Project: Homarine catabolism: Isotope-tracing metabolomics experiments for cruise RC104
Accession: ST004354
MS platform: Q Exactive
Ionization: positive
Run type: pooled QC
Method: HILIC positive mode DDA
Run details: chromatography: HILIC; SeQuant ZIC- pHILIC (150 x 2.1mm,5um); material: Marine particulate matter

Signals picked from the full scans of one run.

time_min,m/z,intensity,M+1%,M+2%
10.94,201.123,1.2e4,-,-
10.94,187.978,1.1e4,-,-
10.94,607.009,9.1e3,-,-
10.94,358.509,8.6e3,-,-
10.96,200.043,4.0e4,-,-
10.96,195.013,3.6e4,-,-
10.96,275.135,3.5e4,-,-
10.96,115.059,2.2e4,-,-
10.96,143.154,1.9e4,-,-
10.96,269.027,1.4e4,-,-
10.96,214.017,1.4e4,-,-
10.96,238.984,1.4e4,-,-
10.96,160.073,1.4e4,-,-
10.96,184.037,1.3e4,-,-
10.96,260.055,1.1e4,-,-
10.98,209.980,4.5e4,-,-
10.98,202.003,1.8e4,-,-
10.98,602.017,1.5e4,-,-
11.00,95.050,3.1e4,-,-
11.00,236.986,2.5e4,-,-
11.00,165.961,1.9e4,-,-
11.00,133.968,1.3e4,-,-
11.00,88.113,1.2e4,-,-
11.00,716.561,1.1e4,-,-
11.00,103.071,1.1e4,-,-
11.00,249.062,1.1e4,-,-
11.00,214.942,8.9e3,-,-
11.02,167.093,4.0e4,-,-
11.02,104.074,3.9e4,-,-
11.02,151.083,2.4e4,-,-
11.02,356.117,1.2e4,-,-
11.04,185.980,4.6e4,-,-
11.04,300.131,2.7e4,-,-
11.04,112.076,2.5e4,-,-
11.04,167.086,2.1e4,-,-
11.04,122.085,1.9e4,-,-
11.04,174.010,1.9e4,-,-
11.04,348.148,1.8e4,-,-
11.04,234.989,1.8e4,-,-
11.04,165.147,1.1e4,-,-
11.06,259.129,3.7e4,-,-
11.06,147.076,2.4e4,-,-
11.06,175.108,2.4e4,-,-
11.06,84.058,2.2e4,-,-
11.06,186.971,2.1e4,-,-
11.06,159.030,8.7e3,-,-
11.06,172.955,8.5e3,-,-
11.08,160.018,2.1e4,-,-
11.08,278.140,2.0e4,-,-
11.08,201.011,1.6e4,-,-
11.08,212.020,1.6e4,-,-
11.08,132.984,1.0e4,-,-
11.11,220.118,3.0e4,-,-
11.11,250.128,2.6e4,-,-
11.11,160.097,1.7e4,-,-
11.11,253.183,1.1e4,-,-
11.11,74.033,1.1e4,-,-
11.11,112.089,9.7e3,-,-
11.11,174.112,9.0e3,-,-
11.11,111.541,8.9e3,-,-
11.13,153.984,4.9e4,-,-
11.13,168.954,4.8e4,-,-
11.13,117.955,3.5e4,-,-
11.13,215.089,1.8e4,-,-
11.13,160.977,1.3e4,-,-
11.13,197.964,9.1e3,-,-
11.15,161.092,5.2e4,-,-
11.15,129.102,3.0e4,-,-
11.15,174.988,2.7e4,-,-
11.15,202.041,1.9e4,-,-
11.15,383.852,1.4e4,-,-
11.15,251.111,1.2e4,-,-
11.15,97.040,1.2e4,-,-
11.15,274.274,9.8e3,-,-
11.15,100.040,8.7e3,-,-
11.17,115.557,3.0e4,-,-
11.17,217.118,3.0e4,-,-
11.17,176.992,2.3e4,-,-
11.17,191.103,2.0e4,-,-
11.17,188.968,1.2e4,-,-
11.17,109.076,1.2e4,-,-
11.17,74.531,1.1e4,-,-
11.17,181.048,1.0e4,-,-
11.17,217.107,9.3e3,-,-
11.17,174.004,9.2e3,-,-
11.19,290.930,2.4e4,-,-
11.19,197.010,2.3e4,-,-
11.19,305.907,1.8e4,-,-
11.19,303.910,1.3e4,-,-
11.19,258.990,1.3e4,-,-
11.19,81.521,1.2e4,-,-
11.19,354.088,9.9e3,-,-
11.21,244.202,3.5e4,-,-
11.21,106.042,2.0e4,-,-
11.21,161.063,1.9e4,-,-
11.21,267.926,1.4e4,-,-
11.21,385.849,1.3e4,-,-
11.23,200.962,2.8e4,-,-
11.23,95.048,2.5e4,-,-
11.23,105.045,2.2e4,-,-
11.23,313.882,1.9e4,-,-
11.23,99.044,1.6e4,-,-
11.23,102.055,1.5e4,-,-
11.23,311.885,9.0e3,-,-
11.23,101.035,8.1e3,-,-
11.25,291.933,3.8e4,-,-
11.25,252.904,2.3e4,-,-
11.25,263.932,1.9e4,-,-
11.25,275.955,1.7e4,-,-
11.25,292.887,1.6e4,-,-
11.25,299.909,1.5e4,-,-
11.25,212.074,1.3e4,-,-
11.25,254.901,1.1e4,-,-
11.25,217.007,9.5e3,-,-
11.25,198.128,9.3e3,-,-
11.25,214.942,9.0e3,-,-
11.25,184.144,7.6e3,-,-
11.27,293.930,4.2e4,-,-
11.27,180.073,3.5e4,-,-
11.27,293.924,2.4e4,-,-
11.27,294.885,2.3e4,-,-
11.27,303.903,2.2e4,-,-
11.27,250.906,2.0e4,-,-
11.27,277.953,1.9e4,-,-
11.27,99.980,1.8e4,-,-
11.27,157.987,1.7e4,-,-
11.27,279.950,1.2e4,-,-
11.27,305.900,1.2e4,-,-
11.27,399.830,9.4e3,-,-
11.27,133.063,9.2e3,-,-
11.30,198.965,3.7e4,-,-
11.30,301.906,2.7e4,-,-
11.30,247.117,1.7e4,-,-
11.30,315.880,1.7e4,-,-
11.30,216.963,1.7e4,-,-
11.30,203.139,1.4e4,-,-
11.30,261.984,1.3e4,-,-
11.30,277.906,1.3e4,-,-
11.30,332.075,1.2e4,-,-
11.30,230.079,1.0e4,-,-
11.32,259.987,3.9e4,-,-
11.32,269.105,3.5e4,-,-
11.32,265.929,3.1e4,-,-
11.32,218.139,2.9e4,-,-
11.32,246.110,2.2e4,-,-
11.32,115.060,2.0e4,-,-
11.32,295.927,1.8e4,-,-
11.32,218.960,1.5e4,-,-
11.32,292.020,1.2e4,-,-
11.32,307.904,1.1e4,-,-
11.32,279.903,1.0e4,-,-
11.32,310.862,1.0e4,-,-
11.32,117.991,9.5e3,-,-
11.34,257.989,5.2e4,-,-
11.34,145.001,2.6e4,-,-
11.34,74.061,2.4e4,-,-
11.34,285.144,2.1e4,-,-
11.34,232.940,1.9e4,-,-
11.34,316.056,1.7e4,-,-
11.34,189.027,1.5e4,-,-
11.34,260.953,1.1e4,-,-
11.34,262.950,1.1e4,-,-
11.36,199.998,3.1e4,-,-
11.36,242.987,2.7e4,-,-
11.36,286.976,2.1e4,-,-
11.36,256.987,2.0e4,-,-
11.36,175.071,1.9e4,-,-
11.36,288.974,1.4e4,-,-
11.36,82.053,1.1e4,-,-
11.36,144.102,1.0e4,-,-
11.36,80.948,8.7e3,-,-
11.38,153.090,4.3e4,-,-
11.38,140.004,3.0e4,-,-
11.38,216.972,3.0e4,-,-
11.38,146.081,1.8e4,-,-
11.38,152.037,1.6e4,-,-
11.38,180.999,1.2e4,-,-
11.38,302.954,1.0e4,-,-
11.38,83.018,9.7e3,-,-
11.38,147.075,9.6e3,-,-
11.40,117.114,2.9e4,-,-
11.40,73.065,2.5e4,-,-
11.40,84.058,2.0e4,-,-
11.40,184.073,1.8e4,-,-
11.43,321.106,4.3e4,-,-
11.43,206.102,4.0e4,-,-
11.43,303.118,2.8e4,-,-
11.43,142.048,2.1e4,-,-
11.43,168.025,2.0e4,-,-
11.43,203.040,1.7e4,-,-
11.43,123.394,1.3e4,-,-
11.43,113.071,1.2e4,-,-
11.43,168.050,1.2e4,-,-
11.43,106.038,1.1e4,-,-
11.43,128.118,1.1e4,-,-
11.43,352.259,1.1e4,-,-
11.43,256.263,9.3e3,-,-
11.43,164.612,7.9e3,-,-
11.43,184.181,7.6e3,-,-
11.45,165.051,4.9e4,-,-
11.45,83.015,4.3e4,-,-
11.45,328.978,4.1e4,-,-
11.45,179.054,2.2e4,-,-
11.45,259.008,1.9e4,-,-
11.45,259.107,1.7e4,-,-
11.45,189.018,1.6e4,-,-
11.45,152.038,1.3e4,-,-
11.45,280.092,1.1e4,-,-
11.45,362.083,1.1e4,-,-
11.45,236.074,9.3e3,-,-
11.45,104.037,8.2e3,-,-
11.45,279.159,7.7e3,-,-
11.47,151.035,3.0e4,-,-
11.47,133.074,2.2e4,-,-
11.47,398.967,1.9e4,-,-
11.47,235.104,1.6e4,-,-
11.47,234.069,1.4e4,-,-
11.47,99.988,1.2e4,-,-
11.47,288.035,1.2e4,-,-
11.47,160.073,1.1e4,-,-
11.47,219.134,1.0e4,-,-
11.47,112.062,7.9e3,-,-
11.47,259.129,7.7e3,-,-
11.49,184.045,4.2e4,-,-
11.49,202.107,3.9e4,-,-
11.49,226.021,3.7e4,-,-
11.49,143.019,1.6e4,-,-
11.49,126.035,1.5e4,-,-
11.49,99.041,1.5e4,-,-
11.49,134.081,1.4e4,-,-
11.49,246.022,1.3e4,-,-
11.49,273.126,1.1e4,-,-
11.49,165.147,7.8e3,-,-
11.51,204.123,3.9e4,-,-
11.51,211.043,3.5e4,-,-
11.51,252.068,1.5e4,-,-
11.51,91.053,1.1e4,-,-
11.51,237.001,1.1e4,-,-
11.51,111.541,7.7e3,-,-
11.54,158.165,4.8e4,-,-
11.54,138.027,3.2e4,-,-
11.54,95.050,2.8e4,-,-
11.54,183.160,2.6e4,-,-
11.54,129.066,2.5e4,-,-
11.54,158.986,1.9e4,-,-
11.54,270.148,1.2e4,-,-
11.54,178.082,1.1e4,-,-
11.54,99.056,7.8e3,-,-
11.56,139.123,4.3e4,-,-
11.56,221.023,4.1e4,-,-
11.56,352.980,1.9e4,-,-
11.56,123.394,1.4e4,-,-
11.56,163.524,1.1e4,-,-
11.56,126.077,1.1e4,-,-
11.56,222.057,1.1e4,-,-
11.56,158.154,1.0e4,-,-
11.56,184.144,9.6e3,-,-
11.56,241.022,7.9e3,-,-
11.58,156.991,4.4e4,-,-
11.58,201.039,3.8e4,-,-
11.58,143.055,2.6e4,-,-
11.58,185.026,2.0e4,-,-
11.58,215.089,1.3e4,-,-
11.58,223.021,1.3e4,-,-
11.58,130.134,1.2e4,-,-
11.58,110.027,1.1e4,-,-
11.58,211.052,8.8e3,-,-
11.58,454.960,8.5e3,-,-
11.58,98.985,8.0e3,-,-
11.58,99.092,7.6e3,-,-
11.60,542.940,1.9e4,-,-
11.60,135.067,1.7e4,-,-
11.60,275.123,1.5e4,-,-
11.60,162.984,1.3e4,-,-
11.60,88.113,1.3e4,-,-
11.60,416.978,1.0e4,-,-
11.60,289.000,1.0e4,-,-
11.63,275.071,3.7e4,-,-
11.63,60.058,3.3e4,-,-
11.63,284.197,3.1e4,-,-
11.63,66.035,1.8e4,-,-
11.63,167.061,1.4e4,-,-
11.63,334.126,1.3e4,-,-
11.63,359.138,1.1e4,-,-
11.63,243.016,1.1e4,-,-
11.63,193.133,9.0e3,-,-
11.63,216.123,8.4e3,-,-
11.63,286.113,7.8e3,-,-
11.65,195.069,3.9e4,-,-
11.65,124.004,2.7e4,-,-
11.65,210.072,2.3e4,-,-
11.65,279.001,1.7e4,-,-
11.65,320.109,1.5e4,-,-
11.65,142.002,1.4e4,-,-
11.65,517.891,1.2e4,-,-
11.65,368.958,1.1e4,-,-
11.65,123.055,9.9e3,-,-
11.65,409.984,7.9e3,-,-
11.67,152.093,2.6e4,-,-
11.67,414.980,2.3e4,-,-
11.67,501.913,1.9e4,-,-
11.67,438.997,1.8e4,-,-
11.67,335.134,1.6e4,-,-
11.67,68.050,1.5e4,-,-
11.67,160.012,1.4e4,-,-
11.67,209.052,1.4e4,-,-
11.67,136.064,1.4e4,-,-
11.67,286.985,9.6e3,-,-
11.67,104.037,9.5e3,-,-
11.67,107.061,9.4e3,-,-
11.67,275.091,8.8e3,-,-
11.67,83.018,8.7e3,-,-
11.69,73.532,4.7e4,-,-
11.69,148.073,2.8e4,-,-
11.69,171.076,2.0e4,-,-
11.69,137.980,1.2e4,-,-
11.69,100.040,1.1e4,-,-
11.69,394.006,1.1e4,-,-
11.69,280.002,8.3e3,-,-
11.72,163.033,3.8e4,-,-
11.72,195.974,3.3e4,-,-
11.72,101.071,2.8e4,-,-
11.72,215.089,1.8e4,-,-
11.72,453.974,1.6e4,-,-
11.72,144.052,1.6e4,-,-
11.72,254.999,1.5e4,-,-
11.72,498.950,1.5e4,-,-
11.72,502.914,1.1e4,-,-
11.72,544.938,1.0e4,-,-
11.72,503.911,1.0e4,-,-
11.72,175.123,9.7e3,-,-
11.72,353.981,7.9e3,-,-
11.72,142.123,7.9e3,-,-
11.74,437.996,3.7e4,-,-
11.74,173.092,2.1e4,-,-
11.74,198.128,1.1e4,-,-
11.74,123.066,1.1e4,-,-
11.74,129.102,1.1e4,-,-
11.74,497.918,1.0e4,-,-
11.74,222.024,9.2e3,-,-
11.74,374.962,8.6e3,-,-
11.74,134.096,7.9e3,-,-
11.76,227.018,4.1e4,-,-
11.76,271.008,2.5e4,-,-
11.76,131.047,1.5e4,-,-
11.76,647.883,1.3e4,-,-
11.76,236.074,1.1e4,-,-
11.76,133.063,1.0e4,-,-
11.76,99.056,9.0e3,-,-
11.76,436.342,8.5e3,-,-
11.79,396.970,4.1e4,-,-
11.79,312.016,8.4e3,-,-
11.79,234.133,8.2e3,-,-
11.81,95.546,2.5e4,-,-
11.81,415.981,1.0e4,-,-
11.81,234.185,9.3e3,-,-
11.81,663.860,8.5e3,-,-
11.81,270.148,8.5e3,-,-
11.83,213.098,3.4e4,-,-
11.83,491.223,1.5e4,-,-
11.83,87.056,9.2e3,-,-
11.86,140.067,2.5e4,-,-
11.86,224.037,1.8e4,-,-
11.86,123.015,1.3e4,-,-
11.86,99.532,1.2e4,-,-
11.86,123.065,1.2e4,-,-
11.86,498.915,9.9e3,-,-
11.86,418.951,8.8e3,-,-
11.86,500.948,8.5e3,-,-
11.88,88.040,3.3e4,-,-
11.88,319.113,2.6e4,-,-
11.88,397.971,1.5e4,-,-
11.88,201.001,1.2e4,-,-
11.88,74.033,1.0e4,-,-
11.88,315.004,9.7e3,-,-
11.88,288.084,8.7e3,-,-
11.90,95.050,2.6e4,-,-
11.90,348.070,2.2e4,-,-
11.90,439.994,1.9e4,-,-
11.90,156.984,1.7e4,-,-
11.90,103.087,9.5e3,-,-
11.90,304.248,8.8e3,-,-
11.90,178.123,7.6e3,-,-
11.93,238.988,2.2e4,-,-
11.93,523.895,1.6e4,-,-
11.93,196.057,1.2e4,-,-
11.93,308.990,1.1e4,-,-
11.93,81.521,8.2e3,-,-
11.93,240.142,7.9e3,-,-
11.95,266.123,2.0e4,-,-
11.95,190.071,1.3e4,-,-
11.95,361.153,1.3e4,-,-
11.95,279.159,1.3e4,-,-
11.95,91.055,1.0e4,-,-
11.95,558.917,8.6e3,-,-
11.95,109.076,8.2e3,-,-
11.97,114.956,1.3e4,-,-
11.97,131.082,1.3e4,-,-
11.97,229.950,9.0e3,-,-
11.97,315.998,8.5e3,-,-
